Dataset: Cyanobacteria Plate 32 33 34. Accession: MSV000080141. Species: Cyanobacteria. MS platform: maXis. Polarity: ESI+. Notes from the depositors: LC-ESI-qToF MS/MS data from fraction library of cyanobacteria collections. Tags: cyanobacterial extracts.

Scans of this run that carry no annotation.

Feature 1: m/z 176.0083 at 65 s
97.995 = 20
101.001 = 13
106.999 = 32
107.996 = 11
108.992 = 5
116.005 = 100
117.003 = 12
117.997 = 5
119.046 = 5
125.012 = 43
126.009 = 11
137.001 = 38
138.001 = 6
146.007 = 89
147.006 = 19

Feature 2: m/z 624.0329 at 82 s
245.934 = 8
247.929 = 6
289.940 = 7
371.958 = 5
393.972 = 8
413.983 = 6
415.973 = 7
455.986 = 10
477.987 = 6
540.003 = 12
541.005 = 7
558.015 = 10
622.030 = 100
624.024 = 6

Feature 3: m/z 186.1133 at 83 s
105.980 = 5
114.985 = 8
115.982 = 5
116.910 = 7
123.992 = 47
124.990 = 5
134.920 = 21
144.986 = 100
145.986 = 28
146.980 = 7
148.991 = 7
149.944 = 8
150.950 = 14
152.934 = 18
153.993 = 19
154.993 = 18
155.996 = 5
167.952 = 13
169.949 = 5
174.977 = 5
176.971 = 9

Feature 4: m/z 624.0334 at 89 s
289.945 = 13
329.952 = 7
351.009 = 5
373.967 = 9
393.972 = 7
415.978 = 6
416.973 = 5
455.979 = 9
475.990 = 7
477.985 = 15
540.002 = 9
558.020 = 9
622.028 = 100
624.037 = 7

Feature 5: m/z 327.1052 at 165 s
107.073 = 11
109.103 = 7
143.096 = 6
147.121 = 5
163.133 = 100
164.136 = 16
175.061 = 9
179.109 = 6
181.084 = 10
191.070 = 5
199.087 = 8
219.088 = 9
220.137 = 5
247.085 = 12
249.099 = 5
265.095 = 8
289.145 = 7
325.140 = 5

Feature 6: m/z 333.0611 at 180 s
169.076 = 2
212.095 = 3
274.981 = 3
275.991 = 61
276.991 = 8
277.989 = 49
278.992 = 5
288.997 = 2
290.006 = 20
291.005 = 3
292.004 = 18
293.009 = 2
303.014 = 4
305.012 = 4
317.028 = 3
318.033 = 1
319.026 = 3
333.061 = 100

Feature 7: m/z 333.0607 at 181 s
169.075 = 1
212.094 = 3
274.982 = 4
275.990 = 63
276.991 = 8
277.988 = 48
278.991 = 4
288.997 = 3
290.006 = 21
291.006 = 5
292.003 = 15
293.007 = 2
303.014 = 6
305.012 = 4
317.028 = 3
319.027 = 2
333.061 = 100

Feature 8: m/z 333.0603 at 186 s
119.088 = 3
131.085 = 3
161.096 = 3
169.110 = 3
183.115 = 3
189.091 = 3
197.069 = 3
199.116 = 2
212.096 = 3
215.140 = 2
227.181 = 3
259.989 = 2
271.056 = 2
271.167 = 3
274.979 = 4
275.990 = 36
276.987 = 4
277.987 = 28
278.993 = 6
279.168 = 3
290.005 = 18
291.007 = 4
292.003 = 12
293.009 = 3
305.015 = 5
315.205 = 3
331.187 = 3
333.059 = 100

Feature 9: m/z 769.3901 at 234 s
109.103 = 7
155.105 = 8
179.106 = 5
219.095 = 7
331.191 = 6
355.187 = 32
356.186 = 10
375.227 = 4
420.146 = 5
433.224 = 4
437.144 = 6
437.194 = 100
438.192 = 29
439.205 = 6

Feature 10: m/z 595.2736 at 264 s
289.178 = 5
313.177 = 5
595.272 = 100

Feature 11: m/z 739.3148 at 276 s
173.090 = 7
385.169 = 5
739.313 = 100

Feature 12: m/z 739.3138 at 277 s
149.102 = 4
156.074 = 3
174.081 = 3
347.150 = 3
367.244 = 3
395.168 = 5
415.243 = 3
457.210 = 3
541.227 = 4
567.239 = 3
739.312 = 100
